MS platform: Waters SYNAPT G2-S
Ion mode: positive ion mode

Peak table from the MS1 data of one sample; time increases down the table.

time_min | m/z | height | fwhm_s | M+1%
12.22 | 291.156 | 2.6e2 | 38 | -
12.22 | 373.123 | 1.9e2 | 41 | -
12.22 | 514.873 | 1.6e2 | 24 | -
12.22 | 498.896 | 1.3e2 | 34 | -
12.28 | 237.185 | 2.8e2 | 25 | -
12.28 | 156.012 | 1.9e2 | 100 | -
12.28 | 265.253 | 1.8e2 | 52 | -
12.28 | 164.144 | 1.5e2 | 27 | -
12.28 | 252.877 | 1.3e2 | 24 | -
12.28 | 227.154 | 1.1e2 | 19 | -
12.33 | 129.014 | 2.0e2 | 27 | -
12.33 | 139.085 | 9.3e1 | 27 | -
12.39 | 240.231 | 5.3e2 | 74 | -
12.39 | 245.104 | 3.1e2 | 29 | -
12.39 | 233.078 | 2.3e2 | 41 | -
12.39 | 300.164 | 2.0e2 | 33 | -
12.39 | 280.093 | 1.2e2 | 44 | -
12.47 | 219.138 | 3.5e2 | 58 | -
12.47 | 268.263 | 1.9e2 | 21 | -
12.47 | 258.280 | 1.7e2 | 45 | -
12.47 | 172.112 | 1.5e2 | 29 | -
12.47 | 351.035 | 1.0e2 | 18 | -
12.52 | 235.169 | 6.6e2 | 91 | -
12.52 | 245.101 | 4.9e2 | 104 | -
12.52 | 281.082 | 2.0e2 | 52 | -
12.52 | 121.039 | 1.8e2 | 56 | -
12.52 | 124.075 | 1.5e2 | 72 | -
12.52 | 159.017 | 1.2e2 | 33 | -
12.52 | 134.963 | 1.2e2 | 63 | -
12.57 | 313.086 | 5.2e2 | 55 | -
12.57 | 123.056 | 2.6e2 | 67 | -
12.57 | 236.166 | 2.4e2 | 52 | -
12.57 | 108.081 | 2.0e2 | 75 | -
12.57 | 341.265 | 2.0e2 | 48 | -
12.57 | 156.041 | 1.8e2 | 21 | -
12.57 | 640.816 | 1.7e2 | 25 | -
12.63 | 705.130 | 9.1e2 | 14 | 47
12.63 | 291.111 | 6.8e2 | 80 | -
12.63 | 311.255 | 2.6e2 | 116 | -
12.63 | 243.121 | 2.4e2 | 63 | -
12.63 | 351.096 | 2.1e2 | 40 | -
12.63 | 355.284 | 1.7e2 | 51 | -
12.63 | 216.126 | 1.4e2 | 25 | -
12.63 | 452.829 | 1.4e2 | 28 | -
12.63 | 220.141 | 1.2e2 | 25 | -
12.69 | 271.151 | 2.6e2 | 65 | -
12.69 | 595.342 | 2.5e2 | 46 | -
12.69 | 315.135 | 2.4e2 | 25 | -
12.69 | 187.095 | 1.9e2 | 86 | -
12.69 | 326.375 | 1.9e2 | 63 | -
12.69 | 238.222 | 1.8e2 | 45 | -
12.69 | 177.093 | 1.7e2 | 29 | -
12.69 | 405.168 | 1.4e2 | 35 | -
12.69 | 141.092 | 1.3e2 | 22 | -
12.69 | 140.068 | 1.2e2 | 25 | -
12.69 | 274.171 | 1.1e2 | 21 | -
12.76 | 209.189 | 7.9e2 | 54 | -
12.76 | 246.081 | 2.6e2 | 71 | -
12.76 | 146.982 | 2.5e2 | 25 | -
12.76 | 136.048 | 1.9e2 | 52 | -
12.76 | 150.103 | 1.7e2 | 59 | -
12.76 | 150.127 | 1.5e2 | 41 | -
12.76 | 135.003 | 1.4e2 | 26 | -
12.81 | 245.115 | 7.6e2 | 123 | -
12.81 | 394.872 | 2.9e2 | 40 | -
12.81 | 261.109 | 2.6e2 | 38 | -
12.81 | 166.097 | 2.5e2 | 40 | -
12.81 | 273.183 | 1.8e2 | 44 | -
12.81 | 630.024 | 1.2e2 | 29 | -
12.89 | 701.407 | 5.2e2 | 14 | -
12.89 | 315.178 | 3.9e2 | 44 | -
12.89 | 219.138 | 3.7e2 | 30 | -
12.89 | 171.100 | 2.9e2 | 22 | -
12.89 | 630.359 | 2.4e2 | 26 | -
12.89 | 301.162 | 2.3e2 | 64 | -
12.89 | 211.027 | 1.4e2 | 22 | -
12.95 | 349.035 | 7.5e2 | 100 | -
12.95 | 118.086 | 2.7e2 | 26 | -
12.95 | 580.669 | 2.7e2 | 26 | 121
12.95 | 377.118 | 1.6e2 | 26 | -
12.95 | 615.347 | 1.4e2 | 37 | -
12.95 | 634.649 | 1.4e2 | 36 | -
13.00 | 158.096 | 4.3e2 | 39 | -
13.00 | 111.092 | 3.7e2 | 11 | -
13.00 | 261.130 | 3.5e2 | 152 | -
13.00 | 634.982 | 3.0e2 | 39 | -
13.07 | 585.297 | 5.4e2 | 19 | -
13.07 | 571.316 | 4.4e2 | 16 | -
13.07 | 619.971 | 4.0e2 | 27 | -
13.07 | 565.994 | 3.3e2 | 20 | 72
13.07 | 586.326 | 3.0e2 | 27 | -
13.07 | 337.105 | 2.9e2 | 31 | -
13.07 | 313.234 | 2.9e2 | 44 | -
13.07 | 605.633 | 2.8e2 | 19 | -
13.07 | 237.183 | 2.6e2 | 72 | -
13.07 | 251.161 | 2.4e2 | 97 | -
13.07 | 308.154 | 2.0e2 | 68 | -
13.07 | 585.995 | 1.6e2 | 41 | -
13.13 | 830.411 | 7.6e2 | 19 | 60
13.13 | 599.972 | 4.5e2 | 12 | -
13.13 | 844.443 | 4.2e2 | 20 | -
13.13 | 551.656 | 3.9e2 | 12 | -
13.13 | 488.869 | 3.8e2 | 27 | -
13.13 | 361.146 | 3.5e2 | 32 | -
13.13 | 590.959 | 2.5e2 | 24 | -
13.13 | 243.118 | 2.4e2 | 30 | -
13.13 | 279.156 | 2.1e2 | 99 | -
13.13 | 801.462 | 1.7e2 | 30 | -
13.21 | 106.951 | 8.6e2 | 24 | -
13.21 | 462.858 | 8.4e2 | 16 | -
13.21 | 808.401 | 8.3e2 | 16 | 50
13.21 | 102.128 | 7.4e2 | 16 | -
13.21 | 122.925 | 7.1e2 | 16 | -
13.21 | 800.413 | 7.1e2 | 20 | -
13.21 | 394.875 | 6.6e2 | 16 | -
13.21 | 786.378 | 6.0e2 | 12 | 119
13.21 | 727.431 | 5.8e2 | 16 | -
13.21 | 822.424 | 4.9e2 | 16 | 79
13.21 | 420.882 | 4.5e2 | 16 | -
13.21 | 771.455 | 4.2e2 | 20 | -
13.21 | 232.896 | 4.0e2 | 39 | -
13.21 | 148.086 | 3.4e2 | 38 | -
13.21 | 368.871 | 3.1e2 | 46 | -
13.21 | 778.912 | 2.9e2 | 27 | -
13.21 | 248.870 | 2.9e2 | 24 | -
13.21 | 598.836 | 2.8e2 | 19 | -
13.21 | 838.900 | 2.6e2 | 20 | -
13.21 | 794.872 | 2.6e2 | 16 | -
13.21 | 111.080 | 1.6e2 | 48 | -
13.26 | 128.144 | 9.7e2 | 20 | -
13.26 | 582.860 | 8.8e2 | 16 | -
13.26 | 764.376 | 8.1e2 | 13 | 79
13.26 | 718.833 | 7.8e2 | 16 | -
13.26 | 650.850 | 7.4e2 | 20 | -
13.26 | 174.938 | 7.1e2 | 16 | -
13.26 | 514.871 | 6.3e2 | 20 | -
13.26 | 194.117 | 5.1e2 | 39 | -
13.26 | 310.912 | 5.0e2 | 16 | -
13.26 | 498.899 | 4.6e2 | 20 | -
13.26 | 778.898 | 4.2e2 | 24 | -
13.26 | 122.096 | 3.7e2 | 46 | -
13.26 | 294.939 | 3.6e2 | 24 | -
13.26 | 735.418 | 2.9e2 | 24 | -
13.26 | 779.947 | 2.2e2 | 20 | -
13.26 | 405.172 | 1.9e2 | 35 | -
13.34 | 595.352 | 9.6e2 | 12 | -
13.34 | 105.954 | 9.0e2 | 28 | -
13.34 | 235.169 | 7.5e2 | 23 | -
13.34 | 317.120 | 6.9e2 | 111 | -
13.34 | 213.111 | 6.5e2 | 28 | -
13.34 | 216.923 | 4.9e2 | 52 | -
13.34 | 331.207 | 3.2e2 | 56 | -
13.34 | 156.011 | 2.8e2 | 34 | -
13.34 | 134.072 | 2.0e2 | 16 | -
13.40 | 146.981 | 6.2e2 | 28 | -
13.46 | 154.967 | 7.6e2 | 12 | -
13.46 | 156.890 | 6.6e2 | 16 | -
13.46 | 138.962 | 6.0e2 | 24 | -
13.46 | 118.065 | 5.2e2 | 15 | -
13.46 | 109.959 | 5.2e2 | 16 | -
13.46 | 197.915 | 4.8e2 | 56 | -
13.46 | 113.977 | 4.8e2 | 20 | -
13.46 | 241.885 | 4.8e2 | 24 | -
13.46 | 115.979 | 4.3e2 | 36 | -
13.46 | 110.976 | 4.2e2 | 24 | -
13.46 | 123.954 | 3.7e2 | 28 | -
13.46 | 125.954 | 3.4e2 | 52 | -
13.46 | 301.140 | 3.1e2 | 40 | -
13.46 | 220.109 | 3.0e2 | 35 | -
13.46 | 174.090 | 2.4e2 | 58 | -
13.54 | 141.920 | 4.5e2 | 20 | -
13.54 | 134.963 | 3.0e2 | 20 | -
13.54 | 171.099 | 2.1e2 | 33 | -
13.59 | 246.863 | 2.3e2 | 31 | -
13.59 | 158.002 | 1.9e2 | 33 | -
13.67 | 139.964 | 5.0e2 | 41 | -
13.67 | 132.969 | 3.9e2 | 36 | -
13.67 | 140.995 | 3.4e2 | 51 | -
13.67 | 154.990 | 2.6e2 | 28 | -
13.67 | 245.117 | 1.9e2 | 20 | -
13.73 | 247.892 | 9.1e2 | 60 | -
13.73 | 138.959 | 8.3e2 | 36 | -
13.73 | 413.264 | 6.0e2 | 23 | -
13.73 | 155.961 | 5.2e2 | 31 | -
13.73 | 113.940 | 4.5e2 | 72 | -
13.73 | 192.932 | 4.1e2 | 28 | -
13.73 | 263.870 | 3.6e2 | 56 | -
13.73 | 290.856 | 2.5e2 | 23 | -
13.73 | 202.893 | 2.0e2 | 28 | -
13.81 | 112.979 | 6.9e2 | 28 | -
13.81 | 136.463 | 5.9e2 | 31 | -
13.81 | 234.862 | 5.8e2 | 36 | -
13.81 | 127.980 | 5.0e2 | 28 | -
13.81 | 188.938 | 4.5e2 | 39 | -
13.81 | 185.892 | 4.1e2 | 31 | -
13.81 | 193.948 | 3.7e2 | 39 | -
13.81 | 176.983 | 3.6e2 | 36 | -
13.81 | 211.932 | 3.3e2 | 64 | -
13.81 | 170.981 | 2.6e2 | 47 | -
13.81 | 155.986 | 2.4e2 | 41 | -
13.81 | 173.869 | 2.4e2 | 36 | -
13.81 | 156.966 | 2.4e2 | 28 | -
13.86 | 392.814 | 8.0e2 | 39 | -
13.86 | 275.887 | 7.8e2 | 47 | -
13.86 | 258.885 | 6.7e2 | 31 | -
13.86 | 219.897 | 6.1e2 | 60 | -
13.86 | 411.754 | 5.2e2 | 56 | -
13.86 | 218.868 | 4.6e2 | 67 | -
13.86 | 124.976 | 4.3e2 | 60 | -
13.86 | 145.930 | 3.9e2 | 36 | -
13.86 | 223.961 | 3.3e2 | 36 | -
13.86 | 206.948 | 2.6e2 | 24 | -
13.86 | 115.939 | 2.3e2 | 28 | -
13.86 | 244.916 | 2.3e2 | 44 | -
13.86 | 467.810 | 1.9e2 | 28 | -
13.86 | 154.977 | 1.7e2 | 39 | -
13.92 | 135.992 | 8.9e2 | 56 | -
13.92 | 210.942 | 6.9e2 | 36 | -
13.92 | 348.886 | 3.9e2 | 31 | -
13.92 | 193.931 | 2.6e2 | 24 | -
13.92 | 196.409 | 2.5e2 | 28 | -
13.92 | 179.989 | 2.1e2 | 28 | -
13.92 | 277.868 | 1.7e2 | 24 | -
14.00 | 129.983 | 5.5e2 | 36 | -
14.00 | 202.962 | 5.4e2 | 39 | -
14.00 | 149.956 | 5.0e2 | 39 | -
14.00 | 114.957 | 4.6e2 | 48 | -
14.00 | 219.931 | 4.1e2 | 36 | -
14.00 | 213.888 | 3.6e2 | 41 | -
14.00 | 113.951 | 3.4e2 | 36 | -
14.00 | 270.911 | 3.3e2 | 28 | -
14.00 | 246.892 | 2.3e2 | 28 | -
14.00 | 110.961 | 2.0e2 | 75 | -
14.06 | 303.883 | 5.5e2 | 36 | -
14.06 | 357.840 | 5.1e2 | 43 | -
14.06 | 210.928 | 4.2e2 | 39 | -
14.06 | 193.937 | 3.3e2 | 35 | -
14.06 | 325.868 | 3.2e2 | 52 | -
14.06 | 168.925 | 2.7e2 | 20 | -
14.06 | 112.981 | 2.4e2 | 39 | -
14.06 | 212.927 | 2.3e2 | 44 | -
14.06 | 274.887 | 2.2e2 | 44 | -
14.06 | 343.892 | 1.7e2 | 28 | -
14.06 | 240.393 | 1.5e2 | 31 | -
14.14 | 305.928 | 2.8e2 | 16 | -
14.14 | 168.917 | 1.5e2 | 36 | -
14.14 | 134.942 | 1.4e2 | 31 | -
14.19 | 157.962 | 6.4e2 | 67 | -
14.19 | 172.989 | 3.3e2 | 15 | -
14.19 | 244.913 | 2.4e2 | 24 | -
14.19 | 212.936 | 2.3e2 | 60 | -
14.19 | 223.954 | 2.3e2 | 28 | -
14.19 | 311.834 | 2.2e2 | 44 | -
14.19 | 145.105 | 1.3e2 | 51 | -
14.27 | 160.959 | 8.5e2 | 20 | -
14.27 | 221.118 | 3.2e2 | 35 | -
14.27 | 371.865 | 1.8e2 | 47 | -
14.33 | 367.831 | 4.2e2 | 39 | -
14.33 | 425.784 | 3.6e2 | 39 | -
14.33 | 337.860 | 1.9e2 | 23 | -
14.33 | 261.132 | 1.8e2 | 16 | -
14.38 | 192.928 | 2.7e2 | 32 | -
14.38 | 301.079 | 2.3e2 | 39 | -
14.38 | 389.811 | 1.2e2 | 52 | -
14.46 | 407.821 | 2.4e2 | 32 | -
14.46 | 202.965 | 2.3e2 | 44 | -
14.46 | 261.898 | 1.9e2 | 36 | -
14.52 | 226.967 | 6.3e2 | 39 | -
14.52 | 270.915 | 3.3e2 | 31 | -
14.52 | 274.949 | 2.3e2 | 31 | -
14.60 | 114.959 | 4.0e2 | 28 | -
14.60 | 277.885 | 2.0e2 | 24 | -
14.60 | 128.972 | 1.6e2 | 20 | -
14.65 | 195.928 | 2.2e2 | 75 | -
14.73 | 335.863 | 3.5e2 | 39 | -
